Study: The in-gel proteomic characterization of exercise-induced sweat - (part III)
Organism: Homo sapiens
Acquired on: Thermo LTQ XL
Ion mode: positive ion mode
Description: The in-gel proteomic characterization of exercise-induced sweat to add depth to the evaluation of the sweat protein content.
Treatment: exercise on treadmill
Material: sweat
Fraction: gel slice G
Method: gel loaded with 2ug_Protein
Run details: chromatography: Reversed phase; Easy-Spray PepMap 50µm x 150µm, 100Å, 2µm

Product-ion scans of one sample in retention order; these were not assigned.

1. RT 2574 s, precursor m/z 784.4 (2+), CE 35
'425.4' '31'
'554.4' '48'
'691.3' '25'
'717.5' '83'
'766.6' '26'
'830.7' '43'
'851.6' '44'
'977.7' '42'
'1014.5' '23'
'1064.7' '31'
'1103.7' '23'
'1121.6' '100'
'1143.5' '27'
'1234.7' '30'

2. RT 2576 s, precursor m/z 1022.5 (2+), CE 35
'755.5' '100'
'756.7' '14'
'854.6' '23'
'955.7' '25'
'988.5' '14'
'1004.8' '64'
'1005.8' '29'
'1056.8' '31'
'1271.6' '32'
'1275.9' '14'
'1289.7' '21'
'1301.6' '35'
'1303.1' '18'
'1414.9' '26'

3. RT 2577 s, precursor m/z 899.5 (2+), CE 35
'272.2' '41'
'435.4' '67'
'810.5' '67'
'811.5' '33'
'853.6' '45'
'854.4' '29'
'1196.8' '32'
'1346.7' '31'
'1363.7' '57'
'1508.8' '29'
'1509.8' '55'
'1510.8' '32'
'1526.8' '100'
'1527.8' '45'

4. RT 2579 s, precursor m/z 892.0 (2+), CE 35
'696.4' '33'
'771.1' '59'
'833.2' '21'
'837.7' '16'
'841.5' '70'
'842.4' '92'
'845.8' '33'
'846.7' '17'
'872.4' '34'
'873.7' '32'
'874.7' '17'
'882.8' '33'
'1087.6' '100'
'1186.7' '17'

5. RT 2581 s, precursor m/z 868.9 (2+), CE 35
'328.3' '28'
'538.2' '16'
'701.6' '30'
'810.5' '31'
'850.4' '15'
'851.4' '21'
'1019.7' '21'
'1036.5' '30'
'1090.6' '15'
'1161.7' '13'
'1199.5' '38'
'1391.6' '14'
'1409.1' '14'
'1409.7' '100'

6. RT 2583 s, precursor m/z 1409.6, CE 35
'1085.5' '13'
'1089.6' '9'
'1160.4' '12'
'1294.6' '8'
'1300.5' '9'
'1360.4' '9'
'1370.3' '10'
'1373.8' '7'
'1374.7' '33'
'1379.2' '6'
'1381.8' '7'
'1391.1' '40'
'1391.7' '100'
'1392.6' '30'

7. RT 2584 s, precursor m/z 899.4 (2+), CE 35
'435.4' '20'
'810.5' '13'
'838.5' '13'
'844.8' '50'
'845.7' '19'
'853.7' '100'
'854.5' '18'
'880.8' '18'
'881.9' '21'
'884.0' '16'
'884.8' '16'
'890.0' '13'
'890.7' '16'
'1526.8' '23'

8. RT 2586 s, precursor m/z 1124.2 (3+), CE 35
'631.4' '27'
'1016.3' '29'
'1055.9' '66'
'1102.9' '66'
'1106.8' '34'
'1261.8' '100'
'1262.8' '47'
'1271.8' '46'
'1345.5' '54'
'1458.2' '28'
'1459.2' '30'
'1580.2' '40'
'1581.0' '30'
'1698.9' '31'

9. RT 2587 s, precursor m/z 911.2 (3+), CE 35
'582.4' '35'
'854.4' '46'
'865.4' '71'
'866.4' '35'
'882.9' '33'
'888.8' '49'
'892.8' '100'
'893.7' '91'
'900.8' '82'
'902.2' '53'
'1075.8' '97'
'1129.5' '31'
'1138.2' '43'
'1293.7' '35'

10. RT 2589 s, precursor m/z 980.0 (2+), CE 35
'496.3' '9'
'592.2' '6'
'609.4' '11'
'610.4' '11'
'627.4' '6'
'706.4' '5'
'722.4' '6'
'723.5' '12'
'740.4' '7'
'1023.6' '10'
'1219.7' '100'
'1220.7' '41'
'1332.8' '47'
'1333.8' '20'

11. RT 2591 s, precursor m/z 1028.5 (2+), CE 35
'806.5' '47'
'835.3' '62'
'897.6' '58'
'928.0' '97'
'928.6' '57'
'1010.8' '40'
'1012.7' '100'
'1013.8' '29'
'1200.1' '34'
'1200.8' '94'
'1201.7' '46'
'1386.8' '46'
'1669.0' '39'
'1669.9' '29'

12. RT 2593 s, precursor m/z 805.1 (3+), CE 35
'729.4' '35'
'757.1' '47'
'757.8' '17'
'786.6' '15'
'787.3' '24'
'788.3' '19'
'870.1' '58'
'870.7' '41'
'901.4' '17'
'919.9' '100'
'976.0' '21'
'976.7' '14'
'1050.1' '15'
'1093.5' '16'

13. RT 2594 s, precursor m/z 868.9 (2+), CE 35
'328.3' '24'
'538.5' '13'
'701.3' '27'
'718.3' '21'
'788.4' '13'
'810.5' '42'
'850.8' '29'
'851.7' '20'
'1019.5' '23'
'1036.4' '31'
'1161.5' '15'
'1199.5' '36'
'1409.5' '100'
'1410.5' '11'

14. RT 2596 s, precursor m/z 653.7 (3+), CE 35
'386.1' '18'
'403.3' '22'
'534.3' '39'
'609.2' '35'
'610.5' '100'
'617.1' '27'
'627.3' '18'
'635.2' '54'
'636.0' '66'
'713.8' '99'
'722.4' '28'
'723.5' '39'
'740.5' '37'
'779.0' '20'

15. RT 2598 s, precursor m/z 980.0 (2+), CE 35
'496.2' '9'
'609.3' '10'
'610.4' '8'
'627.5' '4'
'706.5' '4'
'723.4' '9'
'740.5' '5'
'761.5' '4'
'876.6' '7'
'961.6' '11'
'1023.6' '7'
'1219.7' '100'
'1332.8' '47'
'1431.8' '4'

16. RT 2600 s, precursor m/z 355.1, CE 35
'267.0' '100'
'269.0' '2'
'284.9' '17'
'310.0' '1'
'337.1' '5'
'339.2' '4'

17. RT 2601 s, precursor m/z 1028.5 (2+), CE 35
'806.4' '34'
'835.1' '59'
'839.4' '22'
'897.7' '40'
'928.0' '100'
'928.6' '35'
'1010.3' '22'
'1011.2' '27'
'1012.8' '57'
'1199.9' '37'
'1200.8' '66'
'1201.7' '24'
'1386.8' '24'
'1669.0' '23'

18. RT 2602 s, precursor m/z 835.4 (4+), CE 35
'758.6' '94'
'759.7' '61'
'765.8' '82'
'780.3' '82'
'803.3' '63'
'814.9' '33'
'817.4' '33'
'818.1' '53'
'820.3' '33'
'822.3' '100'
'932.6' '41'
'1008.7' '39'
'1009.3' '73'
'1291.4' '49'

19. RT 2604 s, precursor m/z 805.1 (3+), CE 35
'576.2' '9'
'675.3' '13'
'700.4' '8'
'723.2' '12'
'729.4' '18'
'757.2' '50'
'786.8' '10'
'788.5' '13'
'870.3' '97'
'901.4' '11'
'919.8' '100'
'976.1' '19'
'976.7' '19'
'1093.5' '18'

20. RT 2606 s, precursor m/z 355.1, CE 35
'267.1' '100'
'269.0' '2'
'284.3' '2'
'285.0' '15'
'337.2' '4'
'339.1' '4'

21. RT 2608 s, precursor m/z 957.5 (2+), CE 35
'657.4' '5'
'675.3' '8'
'770.5' '10'
'788.3' '20'
'883.5' '10'
'901.4' '60'
'902.5' '12'
'1013.6' '100'
'1014.6' '17'
'1126.7' '38'
'1127.8' '8'
'1239.8' '21'
'1241.0' '6'
'1338.9' '8'

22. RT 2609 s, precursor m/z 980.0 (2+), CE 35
'496.2' '13'
'592.2' '8'
'609.3' '14'
'610.3' '19'
'722.5' '8'
'723.4' '15'
'740.5' '7'
'961.8' '9'
'962.8' '10'
'1023.5' '11'
'1219.7' '100'
'1220.7' '66'
'1332.7' '46'
'1333.8' '35'

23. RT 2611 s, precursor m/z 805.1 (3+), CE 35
'576.3' '11'
'729.5' '21'
'756.9' '32'
'757.7' '26'
'770.4' '15'
'786.7' '28'
'787.7' '22'
'788.5' '21'
'870.0' '44'
'870.7' '32'
'919.9' '100'
'944.8' '11'
'976.2' '35'
'976.9' '14'

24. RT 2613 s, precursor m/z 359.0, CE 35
'267.9' '5'
'269.1' '7'
'270.1' '19'
'271.0' '7'
'287.2' '3'
'288.2' '4'
'313.1' '3'
'315.1' '4'
'322.9' '3'
'327.0' '6'
'339.3' '3'
'341.0' '100'
'342.1' '4'
'358.7' '8'

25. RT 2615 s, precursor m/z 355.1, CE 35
'267.1' '100'
'268.9' '2'
'285.0' '15'
'336.9' '5'
'339.1' '4'

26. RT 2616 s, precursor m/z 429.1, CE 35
'208.9' '1'
'319.0' '4'
'341.0' '100'
'357.1' '1'
'357.8' '2'
'358.7' '10'
'410.2' '3'
'411.1' '8'
'412.0' '1'

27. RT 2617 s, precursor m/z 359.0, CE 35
'268.2' '7'
'269.0' '11'
'270.0' '22'
'271.1' '8'
'287.2' '3'
'288.1' '3'
'315.2' '4'
'317.9' '3'
'327.0' '5'
'331.2' '4'
'338.7' '3'
'340.9' '100'
'342.1' '6'
'343.1' '3'

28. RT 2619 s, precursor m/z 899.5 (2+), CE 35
'435.3' '25'
'810.6' '24'
'853.8' '18'
'855.1' '24'
'872.0' '14'
'878.9' '25'
'881.7' '19'
'961.6' '17'
'1058.7' '15'
'1087.2' '100'
'1363.6' '23'
'1509.8' '15'
'1526.8' '33'
'1527.8' '17'

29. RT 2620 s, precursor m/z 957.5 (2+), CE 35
'657.3' '9'
'675.4' '13'
'770.3' '14'
'788.3' '33'
'883.4' '10'
'901.5' '77'
'902.5' '11'
'939.6' '24'
'1013.6' '100'
'1014.7' '33'
'1126.8' '50'
'1127.8' '10'
'1239.8' '30'
'1338.7' '11'

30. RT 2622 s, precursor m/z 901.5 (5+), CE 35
'854.1' '15'
'858.6' '31'
'875.4' '17'
'882.4' '24'
'883.6' '17'
'961.6' '23'
'1001.1' '13'
'1033.7' '20'
'1062.0' '32'
'1089.8' '14'
'1090.4' '100'
'1110.7' '24'
'1138.4' '23'
'1144.3' '24'

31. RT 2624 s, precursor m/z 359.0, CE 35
'268.1' '3'
'269.1' '10'
'270.1' '15'
'271.0' '7'
'287.1' '2'
'288.0' '3'
'314.8' '5'
'327.0' '7'
'331.1' '3'
'340.3' '12'
'341.1' '100'
'342.1' '5'
'343.2' '4'
'359.1' '4'

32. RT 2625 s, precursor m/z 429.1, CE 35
'208.9' '1'
'319.0' '5'
'341.0' '100'
'357.0' '1'
'358.4' '11'
'400.2' '1'
'410.6' '7'
'411.2' '4'

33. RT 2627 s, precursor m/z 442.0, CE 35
'156.1' '6'
'200.0' '5'
'232.0' '57'
'265.0' '22'
'266.1' '100'
'298.0' '7'
'328.2' '5'
'383.1' '9'
'395.1' '6'
'401.1' '7'
'422.3' '6'
'423.2' '24'
'424.1' '33'
'425.1' '13'

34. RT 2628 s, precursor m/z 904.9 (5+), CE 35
'850.2' '27'
'854.1' '24'
'858.9' '29'
'875.6' '27'
'882.4' '49'
'887.6' '27'
'890.2' '26'
'892.7' '25'
'975.6' '23'
'1066.4' '43'
'1090.4' '46'
'1094.6' '100'
'1111.0' '31'
'1144.4' '47'

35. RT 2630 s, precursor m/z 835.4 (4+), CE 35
'758.5' '79'
'759.6' '91'
'765.5' '100'
'780.3' '62'
'803.2' '68'
'815.1' '35'
'816.9' '64'
'817.7' '75'
'822.5' '86'
'927.5' '42'
'932.7' '46'
'1008.9' '87'
'1065.4' '62'
'1291.2' '45'

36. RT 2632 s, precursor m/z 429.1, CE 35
'209.0' '2'
'315.2' '1'
'318.9' '5'
'341.0' '100'
'357.6' '2'
'358.3' '8'
'358.9' '5'
'382.9' '1'
'393.0' '1'
'401.2' '1'
'409.2' '1'
'410.3' '4'
'411.1' '6'
'412.0' '1'

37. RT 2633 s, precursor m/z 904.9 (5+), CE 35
'858.7' '60'
'875.3' '22'
'882.4' '30'
'886.8' '67'
'887.6' '45'
'889.5' '32'
'892.5' '26'
'1053.8' '21'
'1073.0' '20'
'1090.4' '26'
'1094.4' '100'
'1110.9' '21'
'1138.3' '27'
'1144.3' '22'

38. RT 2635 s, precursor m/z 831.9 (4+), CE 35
'775.2' '20'
'813.5' '24'
'814.4' '22'
'818.4' '24'
'890.3' '48'
'963.5' '44'
'964.1' '52'
'964.8' '22'
'999.1' '54'
'999.8' '100'
'1001.8' '34'
'1055.9' '69'
'1112.1' '21'
'1112.9' '34'

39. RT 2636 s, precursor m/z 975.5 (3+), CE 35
'750.0' '49'
'808.3' '17'
'845.3' '29'
'853.6' '42'
'854.5' '19'
'874.8' '18'
'883.5' '100'
'918.9' '44'
'931.2' '24'
'957.1' '40'
'957.8' '33'
'1057.2' '18'
'1159.5' '30'
'1513.9' '25'

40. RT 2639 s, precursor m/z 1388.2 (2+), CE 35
'528.1' '6'
'690.3' '7'
'942.2' '14'
'1004.0' '3'
'1016.6' '4'
'1034.7' '4'
'1043.6' '100'
'1145.1' '38'
'1226.2' '25'
'1307.1' '57'
'1470.3' '5'
'1471.0' '4'
'1527.9' '6'
'1883.1' '10'

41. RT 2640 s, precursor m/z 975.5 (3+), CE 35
'706.5' '26'
'749.8' '41'
'838.8' '22'
'844.4' '32'
'853.5' '32'
'883.6' '100'
'919.1' '39'
'929.0' '27'
'952.4' '27'
'956.8' '39'
'957.9' '63'
'958.9' '47'
'960.9' '21'
'1426.8' '32'

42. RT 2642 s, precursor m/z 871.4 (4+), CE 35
'544.4' '49'
'725.7' '26'
'756.9' '19'
'757.6' '31'
'766.2' '12'
'799.2' '54'
'800.0' '13'
'813.8' '13'
'852.0' '16'
'853.3' '29'
'971.7' '13'
'1087.7' '50'
'1148.5' '15'
'1198.4' '100'

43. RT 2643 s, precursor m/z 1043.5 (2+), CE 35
'902.1' '46'
'942.3' '100'
'1018.3' '19'
'1022.7' '17'
'1025.0' '18'
'1169.8' '23'
'1267.9' '18'
'1303.7' '20'
'1324.7' '19'
'1470.9' '66'
'1471.7' '28'
'1527.8' '70'
'1528.8' '29'
'1674.8' '17'

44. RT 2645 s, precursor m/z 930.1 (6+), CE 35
'758.5' '95'
'858.4' '57'
'903.4' '57'
'906.8' '76'
'911.0' '42'
'915.3' '50'
'960.8' '100'
'999.0' '43'
'1133.4' '63'
'1138.3' '66'
'1144.4' '65'
'1182.1' '40'
'1200.9' '40'
'1205.3' '84'

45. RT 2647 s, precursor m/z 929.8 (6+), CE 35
'758.5' '79'
'854.0' '39'
'858.5' '44'
'903.5' '42'
'907.0' '95'
'960.7' '70'
'998.9' '41'
'1133.8' '40'
'1138.4' '52'
'1144.2' '50'
'1161.8' '33'
'1182.0' '41'
'1200.8' '60'
'1205.3' '100'

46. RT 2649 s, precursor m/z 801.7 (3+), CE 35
'469.4' '19'
'547.9' '9'
'597.4' '10'
'604.5' '7'
'724.1' '14'
'895.3' '5'
'904.1' '17'
'939.5' '13'
'968.0' '30'
'968.7' '8'
'1041.7' '21'
'1106.4' '14'
'1115.3' '100'
'1196.7' '9'

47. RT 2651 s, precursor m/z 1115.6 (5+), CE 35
'932.6' '16'
'943.2' '16'
'964.1' '22'
'1056.5' '22'
'1099.0' '25'
'1099.9' '73'
'1103.5' '100'
'1184.3' '17'
'1200.3' '29'
'1213.0' '19'
'1229.2' '44'
'1257.0' '17'
'1344.2' '23'
'1445.7' '20'

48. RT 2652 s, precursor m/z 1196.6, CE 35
'452.4' '4'
'597.5' '4'
'676.4' '4'
'693.4' '5'
'710.5' '100'
'825.5' '4'
'922.5' '4'
'1131.6' '4'
'1160.6' '5'
'1161.8' '10'
'1166.9' '4'
'1178.1' '10'
'1178.8' '45'
'1179.8' '52'

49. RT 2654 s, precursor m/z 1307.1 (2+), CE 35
'902.2' '19'
'917.7' '21'
'1043.6' '100'
'1145.4' '53'
'1210.0' '20'
'1226.2' '90'
'1261.0' '81'
'1262.0' '22'
'1266.7' '28'
'1270.8' '26'
'1272.8' '28'
'1285.9' '19'
'1288.6' '19'
'1289.6' '68'

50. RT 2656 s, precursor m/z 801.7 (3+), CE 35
'469.4' '16'
'548.0' '12'
'597.4' '9'
'723.9' '11'
'790.0' '6'
'904.2' '18'
'939.6' '14'
'959.3' '6'
'968.1' '27'
'968.7' '11'
'1041.8' '21'
'1106.5' '16'
'1115.3' '100'
'1196.7' '6'

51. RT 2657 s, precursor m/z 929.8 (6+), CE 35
'758.5' '70'
'858.6' '52'
'903.6' '45'
'906.9' '69'
'908.7' '36'
'960.8' '58'
'998.6' '38'
'1133.6' '62'
'1138.2' '54'
'1144.4' '43'
'1182.1' '36'
'1183.4' '36'
'1200.8' '38'
'1205.3' '100'

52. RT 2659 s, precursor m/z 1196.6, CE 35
'452.4' '4'
'469.3' '3'
'597.5' '3'
'693.4' '5'
'710.5' '100'
'825.6' '4'
'1052.7' '4'
'1131.7' '4'
'1148.7' '3'
'1160.8' '5'
'1161.6' '8'
'1166.8' '5'
'1178.7' '51'
'1179.7' '49'

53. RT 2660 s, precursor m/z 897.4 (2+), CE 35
'682.5' '33'
'745.6' '23'
'751.4' '46'
'778.9' '24'
'779.6' '53'
'797.4' '66'
'798.6' '24'
'831.4' '89'
'868.5' '100'
'869.6' '28'
'878.6' '98'
'879.6' '41'
'1158.6' '25'
'1519.7' '34'

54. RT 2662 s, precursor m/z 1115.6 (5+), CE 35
'943.0' '15'
'964.5' '17'
'1056.7' '16'
'1097.2' '15'
'1099.0' '31'
'1100.0' '46'
'1103.4' '100'
'1175.4' '16'
'1200.3' '23'
'1212.9' '18'
'1229.0' '37'
'1257.3' '23'
'1343.4' '18'
'1344.3' '23'

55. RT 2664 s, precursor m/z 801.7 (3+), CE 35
'469.4' '24'
'547.9' '19'
'597.4' '15'
'604.5' '9'
'633.0' '9'
'724.0' '18'
'733.0' '9'
'904.1' '20'
'939.6' '21'
'968.3' '48'
'1041.7' '31'
'1106.4' '17'
'1115.1' '100'
'1115.7' '29'

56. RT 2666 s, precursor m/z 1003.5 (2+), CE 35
'755.5' '24'
'885.6' '40'
'918.3' '58'
'1048.6' '100'
'1049.6' '34'
'1147.7' '34'
'1234.7' '95'
'1235.8' '38'
'1381.8' '75'
'1382.9' '35'
'1509.8' '85'
'1510.9' '37'
'1638.9' '31'
'1639.9' '21'

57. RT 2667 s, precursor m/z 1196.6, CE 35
'452.3' '7'
'469.2' '4'
'597.4' '3'
'693.5' '6'
'710.4' '100'
'750.5' '3'
'825.6' '4'
'882.5' '8'
'922.6' '4'
'1052.8' '3'
'1160.8' '9'
'1161.7' '11'
'1178.7' '75'
'1179.7' '52'

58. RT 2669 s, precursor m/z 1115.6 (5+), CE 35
'943.1' '15'
'964.3' '20'
'1098.5' '16'
'1099.5' '27'
'1100.1' '35'
'1103.4' '100'
'1200.6' '31'
'1209.1' '16'
'1213.3' '19'
'1229.1' '43'
'1257.3' '16'
'1329.6' '22'
'1343.6' '22'
'1344.6' '14'

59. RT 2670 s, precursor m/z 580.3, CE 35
'237.1' '28'
'336.3' '14'
'352.3' '12'
'451.3' '10'
'463.3' '22'
'465.6' '9'
'481.2' '40'
'521.1' '9'
'534.4' '20'
'535.4' '11'
'552.4' '100'
'561.5' '14'
'562.3' '67'
'563.3' '14'

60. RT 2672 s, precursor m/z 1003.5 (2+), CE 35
'885.7' '22'
'918.3' '43'
'940.5' '19'
'1048.6' '100'
'1049.7' '28'
'1147.7' '29'
'1234.7' '75'
'1235.8' '34'
'1381.7' '62'
'1382.7' '35'
'1452.8' '18'
'1509.8' '69'
'1510.9' '35'
'1638.8' '29'

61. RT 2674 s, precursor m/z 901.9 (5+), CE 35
'858.7' '37'
'870.5' '28'
'875.6' '13'
'878.1' '15'
'882.3' '21'
'883.2' '15'
'886.0' '15'
'961.6' '14'
'1001.5' '13'
'1062.2' '33'
'1090.0' '16'
'1090.7' '100'
'1111.0' '12'
'1144.5' '15'

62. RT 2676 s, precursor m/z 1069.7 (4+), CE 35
'737.2' '52'
'954.4' '68'
'955.5' '27'
'1038.0' '38'
'1042.4' '26'
'1051.5' '73'
'1052.3' '29'
'1209.7' '47'
'1284.8' '93'
'1339.3' '57'
'1402.3' '100'
'1403.0' '41'
'1472.8' '45'
'1594.0' '28'

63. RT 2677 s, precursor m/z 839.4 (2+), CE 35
'489.4' '59'
'588.5' '56'
'735.5' '100'
'778.4' '38'
'796.3' '36'
'821.6' '60'
'822.5' '36'
'882.5' '92'
'943.6' '55'
'1011.6' '27'
'1082.7' '56'
'1090.6' '66'
'1189.6' '67'
'1190.5' '26'

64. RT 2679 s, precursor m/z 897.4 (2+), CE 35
'751.5' '28'
'779.4' '23'
'796.1' '17'
'797.5' '20'
'831.2' '19'
'858.5' '17'
'868.8' '41'
'869.6' '18'
'874.7' '25'
'878.4' '37'
'879.3' '100'
'880.4' '20'
'1044.5' '17'
'1519.7' '17'

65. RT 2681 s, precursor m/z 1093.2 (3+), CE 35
'489.4' '40'
'602.4' '35'
'701.5' '42'
'830.6' '87'
'905.0' '37'
'905.7' '39'
'943.6' '44'
'962.0' '65'
'1044.8' '100'
'1339.0' '64'
'1355.9' '81'
'1395.7' '89'
'1469.9' '60'
'1517.2' '34'

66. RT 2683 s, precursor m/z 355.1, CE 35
'267.0' '100'
'269.0' '1'
'284.9' '17'
'337.0' '4'
'339.0' '5'

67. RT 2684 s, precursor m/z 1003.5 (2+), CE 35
'885.6' '27'
'918.1' '43'
'940.3' '26'
'959.3' '54'
'1048.7' '88'
'1049.7' '31'
'1234.7' '100'
'1235.8' '30'
'1381.8' '53'
'1382.9' '30'
'1509.8' '65'
'1510.8' '34'
'1638.9' '37'
'1639.9' '25'

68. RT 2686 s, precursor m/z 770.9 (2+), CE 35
'565.5' '22'
'688.6' '39'
'702.0' '18'
'705.1' '22'
'711.0' '20'
'712.6' '47'
'725.6' '18'
'734.1' '21'
'735.3' '19'
'750.7' '22'
'752.0' '51'
'752.8' '100'
'948.3' '18'
'976.5' '17'

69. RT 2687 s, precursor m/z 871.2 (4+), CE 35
'544.4' '37'
'667.6' '36'
'756.7' '54'
'757.6' '49'
'799.3' '59'
'835.3' '38'
'853.7' '65'
'1032.1' '38'
'1087.9' '100'
'1119.6' '53'
'1148.8' '63'
'1170.3' '97'
'1198.1' '95'
'1198.9' '53'

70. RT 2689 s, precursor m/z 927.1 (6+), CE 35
'854.0' '30'
'858.6' '44'
'882.3' '47'
'900.4' '61'
'903.8' '100'
'904.4' '52'
'1129.6' '67'
'1138.4' '37'
'1144.2' '45'
'1157.7' '39'
'1181.9' '32'
'1196.7' '33'
'1201.2' '46'
'1296.7' '33'

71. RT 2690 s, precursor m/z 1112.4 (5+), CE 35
'932.6' '38'
'951.5' '36'
'959.2' '64'
'1045.8' '41'
'1171.3' '42'
'1196.2' '48'
'1201.7' '65'
'1220.8' '42'
'1224.7' '68'
'1225.3' '100'
'1253.1' '41'
'1282.2' '41'
'1343.6' '48'
'1437.7' '67'

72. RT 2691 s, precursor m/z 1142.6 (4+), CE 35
'836.7' '25'
'932.6' '33'
'951.4' '31'
'958.8' '37'
'1045.8' '28'
'1169.7' '34'
'1202.0' '32'
'1213.2' '36'
'1251.6' '30'
'1332.5' '26'
'1338.0' '27'
'1429.1' '32'
'1437.7' '100'
'1438.6' '55'

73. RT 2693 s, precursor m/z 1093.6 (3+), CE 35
'489.2' '30'
'830.6' '73'
'905.1' '51'
'943.7' '39'
'1044.6' '100'
'1045.8' '33'
'1061.6' '37'
'1074.7' '40'
'1075.7' '45'
'1355.9' '69'
'1395.7' '40'
'1469.9' '40'
'1481.9' '29'
'1517.3' '31'

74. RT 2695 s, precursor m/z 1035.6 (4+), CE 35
'758.4' '26'
'932.7' '27'
'951.1' '29'
'953.0' '41'
'953.8' '33'
'959.0' '100'
'1023.5' '26'
'1110.7' '36'
'1201.6' '45'
'1247.7' '26'
'1265.7' '26'
'1429.4' '30'
'1437.5' '53'
'1438.4' '44'

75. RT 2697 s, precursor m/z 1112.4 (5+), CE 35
'932.6' '30'
'951.5' '36'
'959.0' '55'
'1045.8' '29'
'1053.3' '52'
'1171.8' '42'
'1196.5' '57'
'1201.8' '47'
'1220.6' '32'
'1225.2' '100'
'1253.6' '46'
'1281.9' '60'
'1343.7' '36'
'1437.7' '53'

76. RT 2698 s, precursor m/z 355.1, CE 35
'266.9' '100'
'269.1' '2'
'284.9' '16'
'337.2' '4'
'339.2' '4'

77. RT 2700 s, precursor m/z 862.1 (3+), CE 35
'546.5' '42'
'617.6' '30'
'747.8' '20'
'821.8' '24'
'829.7' '31'
'830.3' '73'
'843.8' '66'
'844.6' '36'
'926.6' '100'
'984.6' '48'
'1020.1' '55'
'1025.9' '20'
'1055.7' '33'
'1153.8' '21'

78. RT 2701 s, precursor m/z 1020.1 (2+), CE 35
'489.4' '41'
'602.4' '54'
'701.5' '43'
'830.6' '51'
'943.7' '36'
'995.5' '49'
'1002.9' '33'
'1044.7' '91'
'1338.7' '26'
'1355.9' '100'
'1437.8' '36'
'1470.0' '41'
'1550.8' '38'
'1584.9' '30'

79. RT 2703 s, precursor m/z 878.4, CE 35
'551.3' '9'
'648.4' '9'
'650.3' '9'
'747.6' '10'
'761.4' '10'
'764.5' '13'
'765.6' '59'
'833.5' '16'
'842.4' '15'
'843.5' '25'
'850.5' '42'
'859.7' '29'
'860.5' '87'
'861.5' '100'

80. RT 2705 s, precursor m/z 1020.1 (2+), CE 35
'489.4' '39'
'602.3' '51'
'701.5' '40'
'830.6' '46'
'849.7' '28'
'906.3' '25'
'943.6' '33'
'995.6' '42'
'1002.5' '29'
'1044.6' '91'
'1355.9' '100'
'1437.8' '30'
'1469.9' '39'
'1550.8' '36'

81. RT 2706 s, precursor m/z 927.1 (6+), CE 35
'780.2' '43'
'858.6' '60'
'882.4' '68'
'900.3' '68'
'903.9' '87'
'904.8' '40'
'968.5' '82'
'972.8' '56'
'1129.6' '62'
'1144.6' '44'
'1158.0' '46'
'1179.6' '38'
'1182.0' '36'
'1201.3' '100'

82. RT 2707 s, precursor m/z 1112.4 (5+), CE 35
'958.8' '36'
'1045.8' '27'
'1053.3' '45'
'1171.8' '28'
'1196.4' '50'
'1201.9' '28'
'1225.1' '100'
'1253.0' '22'
'1282.2' '28'
'1325.8' '22'
'1334.6' '23'
'1343.9' '24'
'1437.6' '29'
'1438.5' '28'

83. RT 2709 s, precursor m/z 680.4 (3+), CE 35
'489.4' '34'
'602.5' '22'
'620.8' '17'
'660.9' '17'
'662.2' '32'
'663.0' '29'
'719.5' '27'
'775.9' '27'
'793.1' '34'
'830.6' '16'
'849.7' '83'
'897.5' '21'
'906.3' '100'
'933.1' '16'

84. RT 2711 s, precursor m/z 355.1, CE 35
'267.0' '100'
'269.1' '2'
'284.9' '16'
'336.5' '2'
'337.1' '2'
'339.1' '4'

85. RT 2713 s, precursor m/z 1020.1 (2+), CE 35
'489.3' '48'
'602.4' '54'
'701.5' '44'
'830.6' '49'
'906.1' '26'
'943.8' '39'
'995.5' '47'
'1044.7' '89'
'1338.5' '29'
'1355.9' '100'
'1356.9' '28'
'1437.7' '29'
'1470.0' '32'
'1550.9' '27'

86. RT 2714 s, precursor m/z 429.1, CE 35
'209.0' '2'
'319.0' '5'
'335.1' '1'
'341.0' '100'
'358.0' '5'
'358.8' '8'
'369.0' '1'
'383.2' '1'
'410.4' '4'
'411.1' '7'
'412.2' '1'

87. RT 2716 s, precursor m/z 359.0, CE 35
'268.2' '7'
'269.1' '10'
'270.0' '21'
'271.1' '10'
'287.1' '5'
'288.1' '4'
'312.3' '3'
'322.6' '4'
'327.0' '7'
'340.0' '12'
'341.1' '100'
'342.1' '6'
'342.9' '3'
'359.0' '5'

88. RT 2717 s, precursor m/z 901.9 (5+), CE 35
'846.7' '25'
'851.3' '34'
'852.3' '26'
'858.9' '24'
'871.6' '18'
'882.4' '59'
'883.2' '59'
'884.1' '35'
'887.1' '24'
'961.6' '23'
'1001.0' '27'
'1033.8' '30'
'1090.5' '100'
'1138.5' '26'

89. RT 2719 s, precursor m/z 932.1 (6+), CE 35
'854.0' '61'
'899.9' '52'
'909.5' '83'
'912.4' '64'
'913.8' '63'
'917.2' '55'
'918.8' '77'
'959.6' '50'
'966.2' '54'
'968.4' '71'
'1022.6' '56'
'1113.5' '54'
'1158.0' '59'
'1204.0' '100'

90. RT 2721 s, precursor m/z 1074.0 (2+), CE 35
'999.9' '15'
'1000.7' '100'
'1001.7' '26'
'1016.8' '9'
'1017.6' '13'
'1034.6' '12'
'1113.7' '37'
'1114.7' '12'
'1129.5' '10'
'1130.6' '27'
'1147.6' '25'
'1148.7' '10'
'1226.7' '22'
'1325.8' '8'

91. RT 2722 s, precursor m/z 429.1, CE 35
'209.0' '1'
'319.0' '6'
'335.1' '1'
'341.0' '100'
'357.5' '3'
'358.6' '10'
'384.6' '1'
'387.6' '1'
'409.0' '1'
'410.3' '4'
'411.1' '7'
'412.1' '1'
'428.8' '1'
